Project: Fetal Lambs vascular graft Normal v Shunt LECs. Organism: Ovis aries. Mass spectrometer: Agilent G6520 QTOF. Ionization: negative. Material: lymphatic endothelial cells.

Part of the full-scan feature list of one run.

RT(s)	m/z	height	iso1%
1777	412.838	1.6e3	-
1778	193.022	2.0e3	-
1779	302.989	2.2e3	-
1779	256.237	1.9e3	-
1783	396.863	4.2e3	34
1784	265.148	8.6e3	-
1785	292.891	2.2e3	-
1789	171.138	2.4e3	-
1791	474.842	3.4e3	-
1795	336.898	3.0e3	36
1796	286.913	1.7e3	-
1797	233.044	1.7e3	-
1801	258.922	1.7e3	-
1813	258.920	1.9e3	-
1814	235.003	3.1e3	-
1816	336.901	2.7e3	-
1816	256.236	2.3e3	-
1828	408.862	1.7e3	-
1831	176.045	2.5e3	-
1831	208.070	1.7e3	-
1835	276.946	1.6e3	-
1837	282.252	2.3e3	-
1838	474.844	2.4e3	-
1849	235.019	3.2e3	-
1851	284.267	1.9e3	-
1853	193.033	2.2e3	-
1857	249.012	7.8e3	-
1864	235.016	3.0e3	-
1869	249.011	8.2e3	-
1880	135.970	1.7e3	-
1881	208.072	1.7e3	-
1886	410.855	1.9e3	-
1886	305.215	1.8e3	-
1888	235.012	3.6e3	-
1889	194.893	1.9e3	-
1893	706.994	1.6e3	-
1893	233.045	1.6e3	-
1897	235.017	3.4e3	-
1899	248.972	1.7e4	-
1904	235.002	3.2e3	-
1907	249.016	7.3e3	-
1912	194.896	1.9e3	-
1918	302.988	2.6e3	-
1922	233.045	1.7e3	-
1922	881.024	1.6e3	-
1924	249.012	7.5e3	-
1930	474.845	1.8e3	37
1931	292.891	1.7e3	-
1931	291.199	1.6e3	-
1933	249.011	7.7e3	-
1933	193.034	2.2e3	-
1937	233.044	2.0e3	-
1942	235.003	3.4e3	-
1947	284.267	1.7e3	-
1955	263.034	3.6e3	-
1959	208.072	1.7e3	-
1962	249.010	7.3e3	-
1965	171.138	3.0e3	-
1971	193.033	1.9e3	-
1976	235.010	3.8e3	-
1980	248.973	1.8e4	6
1987	192.993	2.4e3	-
1991	305.218	1.8e3	-
1991	410.856	1.7e3	-
2000	121.034	1.8e3	-
2003	248.975	1.6e4	5
2003	302.985	1.9e3	-
2014	116.962	1.7e3	-
2019	248.973	1.8e4	-
2024	235.011	3.6e3	-
2028	248.975	1.7e4	-
2035	249.014	7.7e3	-
2035	235.012	3.6e3	-
2040	192.994	2.6e3	-
2052	249.016	7.1e3	-
2053	302.986	2.0e3	-
2060	235.012	3.6e3	-
2083	249.016	7.5e3	-
2084	248.973	1.8e4	-
2092	193.036	1.8e3	-
